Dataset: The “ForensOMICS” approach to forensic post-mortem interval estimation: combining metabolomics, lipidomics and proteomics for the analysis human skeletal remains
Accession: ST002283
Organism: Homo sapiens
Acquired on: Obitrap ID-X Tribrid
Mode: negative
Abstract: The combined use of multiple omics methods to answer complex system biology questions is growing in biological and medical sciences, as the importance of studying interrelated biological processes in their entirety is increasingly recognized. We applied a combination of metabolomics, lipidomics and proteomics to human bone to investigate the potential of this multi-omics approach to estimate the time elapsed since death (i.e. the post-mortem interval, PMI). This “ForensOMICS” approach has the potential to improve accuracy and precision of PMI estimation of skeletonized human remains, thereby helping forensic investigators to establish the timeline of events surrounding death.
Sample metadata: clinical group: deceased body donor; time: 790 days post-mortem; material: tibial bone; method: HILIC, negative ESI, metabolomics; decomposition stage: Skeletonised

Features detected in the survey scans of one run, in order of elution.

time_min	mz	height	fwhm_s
10.29	1034.677	3.1e4	20
10.29	937.700	2.6e4	25
10.29	834.564	2.5e4	11
10.29	561.345	2.3e4	10
10.29	904.604	2.3e4	19
10.29	899.628	2.3e4	10
10.29	856.560	2.2e4	12
10.29	772.795	2.2e4	15
10.29	694.778	2.1e4	17
10.30	772.657	2.9e4	5
10.30	848.670	2.7e4	10
10.30	710.821	2.6e4	37
10.30	709.534	2.4e4	14
10.31	1046.700	2.7e4	16
10.31	768.783	2.3e4	8
10.31	645.852	2.2e4	6
10.32	852.603	3.5e4	16
10.32	782.685	3.3e4	4
10.32	747.428	3.0e4	31
10.32	988.697	2.6e4	23
10.32	473.253	2.5e4	13
10.32	798.424	2.5e4	13
10.32	413.265	2.1e4	9
10.32	1091.843	2.1e4	10
10.33	881.664	3.8e4	16
10.33	531.881	2.5e4	5
10.33	632.807	2.1e4	10
10.34	871.633	3.1e4	29
10.34	377.243	2.8e4	15
10.34	556.804	2.5e4	9
10.34	783.572	2.3e4	7
10.35	909.677	8.9e4	29
10.35	837.716	6.3e4	6
10.35	356.922	5.8e4	191
10.35	782.571	2.7e4	15
10.36	885.713	8.4e4	6
10.36	953.699	3.2e4	5
10.36	717.567	2.6e4	11
10.36	386.860	2.1e4	25
10.37	672.604	9.2e4	5
10.37	978.761	5.2e4	15
10.37	699.623	3.7e4	4
10.37	1005.795	2.9e4	10
10.37	896.654	2.6e4	17
10.37	853.702	2.4e4	5
10.37	933.573	2.1e4	5
10.38	845.700	4.7e4	3
10.38	395.264	2.9e4	9
10.38	559.306	2.3e4	28
10.39	870.632	9.5e4	18
10.39	716.630	8.5e4	5
10.39	1049.797	2.8e4	14
10.39	676.393	2.6e4	9
10.39	624.862	2.5e4	44
10.39	364.876	2.3e4	32
10.39	743.649	2.2e4	3
10.39	825.541	2.4e4	13
10.41	731.596	9.7e4	4
10.41	911.728	5.6e4	11
10.41	773.659	5.2e4	4
10.41	824.658	5.9e4	6
10.41	710.660	3.7e4	7
10.41	644.380	3.3e4	18
10.41	652.623	3.0e4	3
10.41	550.856	3.0e4	6
10.41	1046.700	2.2e4	3
10.42	668.610	7.1e4	5
10.42	682.589	3.4e4	4
10.42	693.621	3.4e4	4
10.42	634.889	2.8e4	16
10.42	964.630	2.2e4	24
10.43	731.555	8.6e4	6
10.43	746.600	3.8e4	4
10.43	683.593	2.7e4	4
10.44	820.579	7.2e4	6
10.44	694.855	5.9e4	3
10.44	802.657	5.2e4	6
10.44	738.658	4.6e4	3
10.44	764.846	3.6e4	7
10.44	720.569	3.0e4	11
10.44	868.591	2.9e4	15
10.44	846.637	2.7e4	22
10.44	755.590	2.6e4	6
10.45	692.617	9.2e4	5
10.45	694.425	2.4e4	3
10.45	1087.750	2.2e4	8
10.46	860.698	9.1e4	6
10.46	696.859	3.7e4	17
10.46	694.392	3.6e4	3
10.46	883.597	3.5e4	11
10.46	695.727	3.3e4	3
10.46	814.560	3.3e4	4
10.46	732.558	3.1e4	4
10.46	645.853	2.7e4	26
10.46	727.386	2.1e4	25
10.46	666.838	2.1e4	5
10.47	707.610	8.7e4	6
10.47	942.809	5.9e4	4
10.47	778.593	4.0e4	9
10.47	803.661	2.8e4	6
